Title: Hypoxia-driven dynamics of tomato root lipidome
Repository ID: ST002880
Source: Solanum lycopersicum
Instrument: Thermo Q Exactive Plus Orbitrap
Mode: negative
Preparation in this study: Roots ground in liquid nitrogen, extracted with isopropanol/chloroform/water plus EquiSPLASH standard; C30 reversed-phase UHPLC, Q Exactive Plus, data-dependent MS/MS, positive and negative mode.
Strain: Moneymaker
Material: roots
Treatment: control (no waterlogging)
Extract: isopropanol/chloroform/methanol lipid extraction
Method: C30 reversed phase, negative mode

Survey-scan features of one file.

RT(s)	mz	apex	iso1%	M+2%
1695	264.9345	8.2e4	-	-
1695	187.8880	8.2e4	-	-
1695	296.8931	8.1e4	-	-
1696	281.8982	9.9e4	-	-
1696	160.8916	9.1e4	-	-
1698	348.8858	1.7e5	-	-
1701	397.8889	1.1e5	-	-
1703	112.9803	2.3e5	-	-
1703	131.0701	7.9e4	-	-
1704	113.0236	2.3e5	-	-
1706	317.0059	2.3e5	-	-
1706	270.8699	8.2e4	20	-
1709	302.9540	7.9e4	-	-
1711	113.9249	2.5e5	-	-
1712	142.9278	2.2e5	-	-
1712	330.8571	1.2e5	-	-
1716	112.9451	2.2e5	-	-
1721	241.8563	3.5e5	-	-
1721	146.9648	2.8e5	-	-
1721	192.8558	1.6e5	-	-
1721	214.9088	1.3e5	-	-
1721	188.8870	8.9e4	-	-
1721	172.8291	8.6e4	-	-
1721	129.9745	6.7e4	-	-
1723	113.9249	2.7e5	-	-
1723	217.8779	6.9e4	-	-
1724	112.9804	2.1e5	-	-
1724	268.8757	1.2e5	-	-
1728	243.8534	2.2e5	-	-
1729	213.9102	4.5e5	-	-
1729	165.8364	2.6e5	-	-
1729	190.8586	2.5e5	-	-
1729	163.8393	2.4e5	-	-
1729	243.9530	2.3e5	-	-
1729	154.9726	2.2e5	-	-
1729	234.9237	2.1e5	-	-
1729	170.8324	1.9e5	-	-
1729	295.9504	1.5e5	-	-
1729	195.0244	1.3e5	-	-
1729	293.0492	1.1e5	-	-
1729	167.8333	6.5e4	-	-
1731	113.0228	2.6e5	-	-
1731	168.8353	1.1e5	-	-
1731	196.8783	7.2e4	-	-
1737	228.9055	4.9e5	-	-
1737	333.8560	1.5e5	-	-
1737	246.8524	9.1e4	-	-
1743	112.9804	2.2e5	-	-
1744	116.9195	5.5e5	-	-
1744	455.8478	9.7e4	-	-
1744	215.0093	6.9e4	-	-
1745	319.8728	2.9e5	-	-
1745	248.8493	1.1e5	-	-
1747	112.9453	2.2e5	-	-
1747	112.9804	2.1e5	-	-
1752	338.8578	9.0e4	-	-
1753	113.0228	2.5e5	-	-
1758	321.8698	1.0e5	-	-
1759	336.8557	2.2e5	-	-
1760	113.9249	2.2e5	-	-
1767	334.8549	1.5e5	-	-
1768	136.8904	3.7e5	-	-
1768	112.9461	1.9e5	-	-
1770	119.1064	9.7e4	-	-
1773	112.9803	2.2e5	-	-
1778	332.8550	8.1e4	-	-
1778	212.8455	7.1e4	-	-
1778	132.8990	6.5e4	-	-
1779	112.9809	1.9e5	-	-
1780	138.0185	1.7e5	-	-
1782	135.8936	1.4e5	-	-
1784	433.3689	6.6e4	-	-
1795	113.0229	2.2e5	-	-
1801	112.9460	1.9e5	-	-
1804	103.0386	1.8e5	-	-
1811	112.9802	2.2e5	-	-
1812	214.8511	3.8e5	-	-
1812	150.8885	1.3e5	-	-
1812	182.8560	6.9e4	-	-
1814	210.8484	5.7e5	-	-
1814	180.8587	2.1e5	-	-
1815	112.9450	2.0e5	-	-
1816	286.8654	1.7e5	-	-
1816	174.8601	1.5e5	-	-
1816	181.8367	1.1e5	-	-
1816	165.0184	9.9e4	-	-
1818	206.8503	5.7e5	-	-
1818	214.8460	2.9e5	-	-
1818	211.8502	2.9e5	-	-
1819	113.0226	2.3e5	-	-
1819	176.8582	8.8e4	-	-
1823	209.8493	6.1e5	-	-
1823	211.8457	9.7e4	-	-
1823	153.8676	6.7e4	-	-
1824	216.8481	1.4e5	-	-
1824	175.9804	8.5e4	-	-
1826	112.9457	2.0e5	-	-
1826	121.0282	1.7e5	-	-
1826	182.8607	8.9e4	-	-
1826	179.8595	7.4e4	-	-
